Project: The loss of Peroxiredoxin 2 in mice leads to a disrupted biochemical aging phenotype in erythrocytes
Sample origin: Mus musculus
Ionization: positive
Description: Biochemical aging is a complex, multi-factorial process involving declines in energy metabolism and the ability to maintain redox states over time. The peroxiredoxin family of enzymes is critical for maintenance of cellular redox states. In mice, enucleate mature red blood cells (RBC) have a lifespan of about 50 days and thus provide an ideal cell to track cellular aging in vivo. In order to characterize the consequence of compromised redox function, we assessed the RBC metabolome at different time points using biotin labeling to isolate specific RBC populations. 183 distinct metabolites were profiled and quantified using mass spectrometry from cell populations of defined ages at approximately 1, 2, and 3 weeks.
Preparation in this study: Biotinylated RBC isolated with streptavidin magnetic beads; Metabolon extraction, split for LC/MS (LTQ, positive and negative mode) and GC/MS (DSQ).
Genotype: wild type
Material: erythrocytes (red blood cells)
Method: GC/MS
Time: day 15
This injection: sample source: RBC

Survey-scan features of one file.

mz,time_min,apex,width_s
57.1,4.86,1.4e5,2
79.1,4.86,1.3e5,1
106.9,4.86,1.2e5,1
132.6,4.86,8.6e4,2
60.0,4.86,7.7e4,1
53.1,4.87,1.1e5,2
206.6,4.87,1.2e5,3
142.2,4.88,1.0e5,1
98.2,4.89,8.0e4,1
60.1,4.89,6.7e4,1
188.2,4.89,2.6e5,1
101.1,4.89,2.1e5,1
116.0,4.89,1.6e5,1
71.1,4.89,1.3e5,1
280.7,4.89,8.5e4,1
56.1,4.90,2.3e5,1
141.7,4.90,1.2e5,1
167.2,4.90,1.1e5,1
87.1,4.90,6.5e4,2
194.2,4.90,9.9e4,1
170.0,4.91,8.0e4,1
265.1,4.91,6.3e4,1
267.1,4.92,8.6e4,2
101.1,4.92,2.2e5,1
66.1,4.92,1.6e5,2
206.4,4.92,1.1e5,2
176.0,4.92,9.4e4,1
131.1,4.92,1.4e5,1
146.1,4.92,1.3e5,2
176.3,4.92,1.2e5,1
205.1,4.92,1.1e5,1
209.1,4.92,9.8e4,3
190.6,4.92,6.2e4,1
204.3,4.93,6.5e4,2
100.1,4.94,1.3e5,2
133.2,4.95,1.1e5,2
190.7,4.96,7.2e4,1
209.2,4.96,6.9e4,1
115.9,4.96,6.5e4,2
117.1,4.96,6.4e4,5
